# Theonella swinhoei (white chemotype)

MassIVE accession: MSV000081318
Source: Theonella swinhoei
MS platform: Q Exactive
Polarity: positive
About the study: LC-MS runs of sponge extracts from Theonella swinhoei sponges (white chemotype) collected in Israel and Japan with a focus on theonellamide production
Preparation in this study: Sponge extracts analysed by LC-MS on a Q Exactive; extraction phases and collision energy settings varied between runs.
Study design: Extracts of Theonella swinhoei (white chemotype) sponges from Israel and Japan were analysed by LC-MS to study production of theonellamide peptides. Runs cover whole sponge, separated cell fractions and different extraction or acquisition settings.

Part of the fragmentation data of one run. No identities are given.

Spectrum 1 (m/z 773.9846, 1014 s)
115.0752;6.7
238.1434;25.8
256.1670;3.2
282.1131;13.5
282.1802;3.9
300.1909;3.4
346.0569;3.4
362.2064;49.0
363.1870;26.1
380.2164;58.5
381.2205;12.8
456.2784;3.4
482.2965;16.9
483.3579;100.0
484.3607;28.5
485.3647;3.6
500.3079;16.0
527.3826;17.0
528.3851;3.8
581.3323;4.0
595.3796;4.1
596.3752;3.7
598.3558;13.4
624.3730;5.9
642.3846;4.8

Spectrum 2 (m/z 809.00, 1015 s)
162.9251;3.7
291.8446;5.6
383.6828;5.5
545.0082;6.7
709.5483;7.4
765.5200;100.0
766.5180;41.6

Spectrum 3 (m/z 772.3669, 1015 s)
238.1430;29.8
282.1134;8.7
282.1807;8.8
300.1907;8.2
362.2064;50.5
363.1931;23.0
364.1952;3.1
370.2727;10.8
380.2172;65.2
381.2216;12.8
414.2953;4.3
456.2809;5.9
482.2981;12.6
482.8275;3.2
483.3577;100.0
484.3604;36.0
485.3630;3.1
500.3056;16.3
509.3734;5.2
527.3822;17.4
528.3887;5.8
595.3804;6.9
598.3564;10.3
624.3698;12.6
625.3686;3.2
642.3809;5.7
768.5257;5.8

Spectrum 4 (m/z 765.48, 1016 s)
183.1378;5.1
193.9529;3.7
223.1692;4.0
238.1439;39.2
264.1738;3.6
282.1804;6.7
314.0846;22.1
362.2064;52.0
363.1901;21.6
370.2724;12.3
380.2169;56.9
381.2191;16.0
402.1998;4.0
482.2946;16.7
483.2948;6.4
483.3574;100.0
484.3582;31.0
500.3063;15.4
513.3416;4.8
527.3804;17.3
569.3673;3.8
575.5026;39.0
576.5043;18.8
580.3345;3.7
598.3563;4.0
616.2987;3.6
624.3773;4.9
763.4943;60.4

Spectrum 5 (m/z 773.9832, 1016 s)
238.1430;33.8
239.1465;5.2
282.1805;10.1
300.1912;6.7
362.2068;45.7
363.1937;26.7
370.2730;7.8
380.2169;51.9
381.2197;15.3
402.1996;12.6
456.2827;4.6
482.2960;11.8
483.3575;100.0
484.3602;36.6
485.3661;8.6
500.3061;13.7
501.3080;5.5
527.3819;15.2
528.3873;7.1
595.3809;5.7
598.3517;8.0
599.3586;4.8
624.3710;11.8
642.3802;5.1

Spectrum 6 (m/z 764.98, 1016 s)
223.1675;3.9
238.1425;41.7
239.1464;4.2
256.1649;5.9
282.1798;14.5
300.1902;5.9
314.0858;5.7
362.2064;61.5
363.1866;23.9
370.2740;12.2
378.2371;5.0
380.2170;64.7
381.2181;12.6
482.2947;7.1
483.3570;100.0
484.3593;37.4
485.3659;7.0
500.3068;13.7
510.3789;4.1
513.3376;4.8
527.3847;17.4
575.5004;40.1
576.5054;17.6
595.3813;6.3
598.3557;6.8
613.3932;4.8
624.3687;6.9
763.3574;5.7

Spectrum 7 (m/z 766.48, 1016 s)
223.1684;4.8
238.1424;27.1
239.1459;5.3
282.1794;11.4
300.1923;4.7
314.0870;24.1
362.2063;59.8
363.1878;27.8
370.2726;12.1
371.2810;4.3
380.2170;45.1
381.2194;5.5
402.1975;14.6
456.2757;4.4
482.2955;11.2
483.3579;100.0
484.3601;34.8
485.3645;9.6
500.3052;4.4
503.3194;4.1
527.3828;17.1
575.5018;15.8
576.5060;14.5
595.3778;4.3
596.3827;4.6
598.3521;4.0
624.3743;5.5
764.4976;89.4

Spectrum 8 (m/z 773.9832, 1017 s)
238.1431;35.7
239.1468;7.0
256.1638;4.9
282.1805;9.2
300.1908;6.9
362.2063;56.2
363.1873;22.3
364.1910;5.9
370.2726;10.7
380.2168;62.1
381.2203;16.8
456.2805;6.0
482.2956;13.2
482.8268;4.8
483.3575;100.0
484.3606;38.9
485.3634;5.9
500.3068;14.7
501.3091;4.8
527.3831;15.0
528.3853;6.1
595.3788;7.6
598.3534;9.9
599.3591;4.4
624.3669;11.3
625.3673;4.5
642.3817;8.8
768.5275;5.4

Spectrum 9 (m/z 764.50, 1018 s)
238.1428;6.1
282.1812;1.7
300.1920;1.4
362.2064;10.1
363.1866;4.2
370.2758;2.3
378.2339;0.8
380.2169;9.6
381.2199;1.9
482.2962;2.7
483.3571;18.9
484.3586;5.5
485.3655;1.5
500.3052;2.7
513.3386;4.3
527.3815;2.3
575.5033;5.4
576.5037;2.9
595.3806;1.5
624.3741;1.7
642.3816;1.5
764.4978;100.0

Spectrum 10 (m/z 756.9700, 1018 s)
253.1110;11.2
281.1058;18.6
314.0857;100.0
315.0886;24.8
316.0820;15.6
362.2073;4.6
380.2145;4.0
483.3566;7.9
755.4205;4.9

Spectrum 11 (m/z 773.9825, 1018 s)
238.1433;30.7
239.1461;5.7
256.1651;5.0
282.1813;9.6
300.1906;7.2
362.2065;46.6
363.1937;23.6
364.1917;6.1
370.2727;8.0
380.2171;59.1
381.2188;13.3
402.2004;14.5
456.2805;5.3
464.2874;4.3
482.2961;14.8
483.3577;100.0
484.3603;40.5
485.3659;8.3
500.3069;11.0
527.3840;14.6
528.3887;5.2
569.3643;4.5
595.3776;7.6
598.3506;7.1
599.3569;4.5
624.3693;11.8
642.3849;6.4
768.5270;5.2

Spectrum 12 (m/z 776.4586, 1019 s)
238.1430;31.8
239.1462;9.3
282.1793;12.0
300.1910;9.2
362.2063;57.8
363.2049;26.1
364.1967;12.9
370.2718;4.6
380.2173;55.6
381.2188;23.7
402.1989;37.4
403.2018;7.7
456.2792;4.2
482.2973;14.1
483.3003;6.0
483.3572;100.0
484.2985;3.9
484.3605;80.3
485.3618;20.8
500.3076;14.5
501.3116;8.4
527.3824;14.1
528.3853;3.8
595.3787;9.0
596.3851;8.4
624.3701;9.7
625.3725;7.4
642.3796;8.0

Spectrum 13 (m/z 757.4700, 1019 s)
223.1684;6.7
238.1437;5.4
253.1112;11.9
281.1056;21.1
314.0854;100.0
315.0884;31.6
316.0813;18.8
362.2061;9.7
380.2168;7.5
483.3561;15.0
484.3604;6.7
603.5330;5.7

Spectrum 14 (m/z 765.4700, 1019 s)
238.1427;3.3
362.2069;6.2
380.2169;5.7
483.3577;9.5
484.3592;3.3
513.3388;5.0
763.4952;100.0

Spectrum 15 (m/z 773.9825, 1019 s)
238.1430;30.5
239.1472;5.4
256.1650;5.0
282.1807;10.2
300.1912;7.3
362.2065;52.8
363.1873;23.4
364.1939;7.1
370.2723;9.0
380.2172;61.0
381.2201;14.6
402.1990;10.1
456.2786;5.7
482.2970;14.4
483.3574;100.0
484.3602;37.6
485.3651;7.1
500.3064;15.9
501.3062;4.6
509.3737;6.0
527.3844;15.5
528.3870;7.0
595.3780;6.9
598.3565;9.4
624.3729;10.9
625.3755;5.6
642.3829;7.1
769.5244;4.7

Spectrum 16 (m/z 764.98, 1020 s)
238.1436;37.0
282.1816;11.6
362.2064;53.2
363.1877;30.6
370.2748;12.3
380.2172;48.1
381.2216;12.8
482.2979;12.0
483.3577;100.0
484.3590;33.3
500.3088;9.4
513.3384;66.5
514.3414;18.7
527.3830;15.2
575.5029;28.7
576.5057;13.3
624.3671;9.4

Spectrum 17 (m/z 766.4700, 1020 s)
238.1436;3.5
362.2060;7.6
380.2172;6.9
483.3576;10.2
484.3605;4.2
764.4986;100.0

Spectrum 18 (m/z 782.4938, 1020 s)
238.1434;30.5
300.1934;5.2
300.2884;29.2
362.2055;39.6
363.1887;21.4
370.2714;3.4
380.2168;72.3
381.2205;15.1
402.1959;3.5
438.2747;3.3
482.8268;3.9
483.3574;100.0
484.3602;33.1
485.3638;4.4
500.3069;17.5
501.3106;4.1
527.3818;11.3
528.3889;3.3
562.8723;3.6
598.3587;11.1
624.3666;5.6
625.3787;4.2
642.3834;5.5
768.5216;3.6
780.4727;12.8

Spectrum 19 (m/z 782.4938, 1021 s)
223.1695;3.6
238.1434;29.9
282.1807;7.0
300.1923;3.8
300.2890;36.2
362.2060;39.7
363.1923;19.8
370.2721;4.6
380.2164;64.2
381.2200;14.1
402.2000;25.6
482.2958;7.9
482.8268;4.3
483.2945;5.9
483.3578;100.0
484.3589;33.6
485.3641;4.8
494.8299;3.6
500.3058;14.9
509.3730;4.5
527.3840;20.6
595.3973;3.5
598.3531;4.6
624.3699;15.3
625.3690;5.3
642.3804;13.5
716.2899;4.8
749.6323;4.6

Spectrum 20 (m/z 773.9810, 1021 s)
238.1432;32.3
239.1468;5.0
282.1801;11.2
300.1909;6.5
362.2065;51.1
363.1871;27.3
364.1951;5.5
370.2734;8.3
380.2170;59.0
381.2184;11.3
482.2964;16.8
483.3574;100.0
484.3603;37.3
485.3641;5.9
500.3065;14.4
501.3101;4.9
527.3848;18.4
528.3864;5.4
595.3815;5.4
598.3558;8.6
624.3671;12.0
625.3721;5.3
642.3813;7.0
768.5274;6.4

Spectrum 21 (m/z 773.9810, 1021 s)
238.1432;29.5
282.1810;9.3
300.1906;8.1
362.2066;57.9
363.1941;23.7
364.1947;3.9
370.2744;10.0
380.2174;70.1
381.2200;12.7
402.1980;3.8
456.2823;3.7
482.2946;14.9
483.3060;5.0
483.3577;100.0
484.3610;41.1
485.3639;6.8
500.3071;14.4
501.3112;3.6
509.3716;5.9
527.3829;19.4
528.3873;6.8
569.3683;6.3
595.3834;7.3
598.3563;10.3
624.3741;14.0
625.3721;6.9
642.3834;7.0
768.5282;3.7

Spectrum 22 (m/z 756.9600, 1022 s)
183.1375;5.0
223.1690;18.1
230.0960;7.9
238.1429;5.0
253.1122;5.3
267.2324;5.0
281.1058;21.5
295.0360;3.9
302.8567;4.1
314.0855;100.0
315.0887;26.5
316.0797;7.5
362.2072;5.9
483.3564;20.8
603.5335;15.0
755.4294;5.5

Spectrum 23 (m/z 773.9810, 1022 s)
238.1433;28.9
239.1474;4.3
282.1808;11.0
300.1893;4.5
362.2068;53.8
363.1936;17.1
364.1923;3.3
370.2707;4.8
378.2367;3.6
380.2172;55.8
381.2191;16.7
402.2000;15.0
456.2805;3.6
482.2964;17.0
482.8236;3.0
483.3573;100.0
484.3604;41.2
485.3620;6.0
500.3072;13.1
501.3065;3.8
527.3846;16.7
528.3868;4.0
569.3667;3.1
595.3798;5.9
598.3578;9.3
613.3862;4.4
624.3724;9.8
642.3845;4.4

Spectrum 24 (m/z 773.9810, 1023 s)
153.8444;3.7
238.1431;23.5
239.1484;4.3
256.1653;5.0
282.1798;6.7
347.0219;5.0
362.2067;49.0
363.1953;26.7
364.1935;5.4
370.2710;7.0
380.2174;52.3
381.2217;6.9
402.2010;6.4
482.2969;6.1
483.2954;5.8
483.3572;100.0
484.3600;29.2
485.3659;6.5
500.3086;8.4
510.3750;6.5
527.3806;10.2
624.3656;8.4
642.3821;6.6

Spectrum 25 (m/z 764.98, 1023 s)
362.2068;11.9
483.3603;30.4
513.3386;100.0
514.3431;23.3
575.5027;88.1
576.5083;34.2

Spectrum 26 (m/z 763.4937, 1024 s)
135.1171;0.6
136.8173;0.6
314.0862;0.6
380.2180;0.9
440.3847;0.6
460.3820;0.6
483.3603;0.9
484.3560;0.7
513.3401;5.5
514.3430;1.3
575.5035;6.8
576.5022;4.3
763.4948;100.0

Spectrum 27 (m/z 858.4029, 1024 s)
173.0805;100.0
287.1476;8.6
287.2813;7.8
316.7601;7.8
340.1856;8.5
713.6675;10.3
764.6185;9.0

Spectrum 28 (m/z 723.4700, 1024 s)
183.1366;5.1
223.1700;9.8
263.1999;4.3
484.9587;3.6
570.6746;4.2
588.4093;3.6
680.4559;6.5
705.3941;4.7
723.4640;100.0

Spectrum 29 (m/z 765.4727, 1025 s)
186.2362;9.3
223.1694;13.3
245.2235;10.1
300.2897;11.5
363.1961;12.2
380.2137;12.4
449.5264;11.0
575.5017;100.0
576.5053;46.5
706.1680;37.2
763.4825;17.2

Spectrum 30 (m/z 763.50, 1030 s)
207.0307;6.0
295.1748;4.7
538.4229;5.5
575.5024;100.0
576.5056;23.6
763.4965;59.0

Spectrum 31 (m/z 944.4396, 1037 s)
156.1656;5.2
173.0806;45.3
264.0584;7.0
406.1320;7.6
472.4128;100.0
473.4177;41.4
915.9373;9.0

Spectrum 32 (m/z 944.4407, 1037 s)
162.0690;5.4
173.0807;35.8
246.9582;6.0
248.0181;6.6
295.0808;7.9
367.1055;7.1
394.7008;9.1
472.4138;100.0
473.4185;44.1
478.4622;8.3
541.1113;8.3

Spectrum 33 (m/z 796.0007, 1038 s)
223.1678;5.8
413.8062;5.8
428.3882;100.0
429.3907;37.5
455.4025;7.7
472.4167;9.0

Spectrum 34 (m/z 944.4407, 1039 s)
138.0571;3.2
138.1538;3.0
286.3133;4.8
428.3863;44.0
429.3903;11.5
472.4134;100.0
473.4169;36.2
496.1396;5.6
501.3660;5.4
803.3569;6.1

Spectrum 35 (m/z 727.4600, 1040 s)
101.0133;4.9
107.0851;5.3
123.0802;8.0
139.1117;4.8
183.0651;4.6
183.1378;18.1
223.1693;26.1
263.2006;17.6
300.2888;100.0
301.2928;20.9
375.2500;37.6
376.2532;5.8
428.3870;19.9
590.8755;5.2

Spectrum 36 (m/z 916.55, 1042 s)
256.8374;8.1
428.3864;100.0
429.3898;32.8
472.4096;11.6

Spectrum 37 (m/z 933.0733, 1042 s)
169.0776;6.0
172.8392;6.7
180.0595;6.1
183.1377;6.8
183.1890;5.7
223.1672;8.7
247.1561;7.9
337.7080;8.6
358.1267;9.9
428.3889;100.0
429.3911;33.2
472.4122;13.7
587.2841;10.1
840.6241;9.6
915.3021;12.5
918.8453;10.1

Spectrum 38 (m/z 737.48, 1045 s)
111.9909;6.0
123.0803;8.2
150.0250;5.8
183.1371;14.0
223.1674;10.9
428.3860;8.1
549.4879;100.0
550.4901;25.1
623.3762;6.4
650.3568;7.1
651.8967;6.5
656.5757;6.3

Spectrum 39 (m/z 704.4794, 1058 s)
131.0699;18.0
133.0858;79.6
165.0906;9.1
175.0968;14.9
177.1118;51.9
183.1374;12.1
191.1063;6.9
211.1327;3.6
221.1380;9.7
223.1696;11.8
233.1895;11.3
235.1325;8.4
255.1580;7.2
259.2054;6.1
265.1635;3.3
277.2156;47.9
279.1599;3.3
283.1747;8.3
299.1854;3.1
303.2315;9.2
321.2417;26.1
579.3365;18.0
691.4612;100.0

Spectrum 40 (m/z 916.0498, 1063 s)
132.1634;5.1
174.9825;6.3
223.1686;9.9
227.8594;8.1
347.3794;8.2
383.2080;11.0
469.3127;100.0
470.3175;19.4
486.4279;18.7
486.8087;9.8
487.4309;10.8
615.2692;8.8
667.9033;9.1
854.4634;10.5

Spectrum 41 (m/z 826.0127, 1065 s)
183.1372;6.1
223.1670;5.9
229.8861;4.3
248.1810;4.5
486.4294;100.0
487.4315;60.6
488.4413;18.4
493.4257;5.4
566.1815;5.6
607.5403;5.3
707.0867;5.8

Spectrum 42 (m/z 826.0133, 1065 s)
124.0179;4.3
187.1803;5.3
223.1691;7.0
336.0295;7.6
455.7315;7.6
485.5366;8.3
486.4277;100.0
487.4333;61.7
488.4389;13.6
520.0692;8.6

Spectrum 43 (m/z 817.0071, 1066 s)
320.7810;3.6
326.9545;3.1
367.2405;3.7
383.0923;3.3
486.4290;100.0
487.4344;34.6
488.4387;7.1
509.0420;3.7
675.5171;3.9
770.6627;4.1

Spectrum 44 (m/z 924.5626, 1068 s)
178.2041;4.3
183.1375;5.5
239.1031;6.8
263.1981;4.4
267.2328;4.9
481.4866;6.0
486.4297;100.0
487.4310;38.5
488.4354;7.9
839.3583;6.6

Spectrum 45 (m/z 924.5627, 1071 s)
176.8507;3.6
183.1375;4.9
223.1692;6.2
224.1741;3.1
239.1035;5.1
247.1378;3.6
334.7851;4.1
395.3839;4.5
421.2238;3.8
442.4007;29.4
450.5262;4.9
484.3241;6.8
486.4289;100.0
487.4345;32.7
905.6517;4.9

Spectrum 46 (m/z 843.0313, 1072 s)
155.8400;5.2
203.8519;6.1
223.1689;10.5
302.2287;7.7
306.9965;7.5
363.3075;7.3
442.4044;100.0
443.4074;48.1
444.4073;8.3
486.4332;13.1

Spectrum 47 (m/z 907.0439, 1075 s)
125.0079;4.9
141.8741;4.3
152.1222;4.4
158.9089;4.7
171.9956;4.9
189.7903;5.1
211.7826;5.6
353.6510;6.3
383.7254;6.2
442.4029;100.0
443.4066;38.8
486.4276;12.9

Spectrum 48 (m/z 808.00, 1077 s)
416.2765;24.3
429.7389;3.8
442.4041;100.0
443.4059;31.3
726.9615;5.3
738.8290;5.4

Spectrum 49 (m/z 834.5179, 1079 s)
146.0925;3.3
160.0408;3.6
170.7902;4.5
183.1377;4.4
227.1772;4.2
341.8250;5.7
394.2952;36.6
410.4754;5.0
442.4041;100.0
443.4075;21.8
528.0882;6.8
832.5060;6.1

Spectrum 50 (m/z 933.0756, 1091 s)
182.0803;9.4
223.1690;16.8
231.8076;7.1
239.1026;12.2
253.8266;7.3
594.4613;100.0
595.4648;35.4
763.9931;11.9

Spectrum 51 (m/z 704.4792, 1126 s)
109.1015;4.6
125.0958;5.0
126.1331;4.4
133.0859;8.6
155.1065;7.5
177.1117;5.9
183.1377;9.4
223.0628;33.0
223.1684;15.5
247.9438;4.5
263.2011;6.6
297.0816;5.1
299.0610;20.2
355.0688;100.0
356.0691;38.0
357.0691;19.5
371.0996;36.3
372.0954;7.6
373.0815;6.1
429.0896;16.3
449.8805;5.8
470.2834;4.5
588.4534;6.3
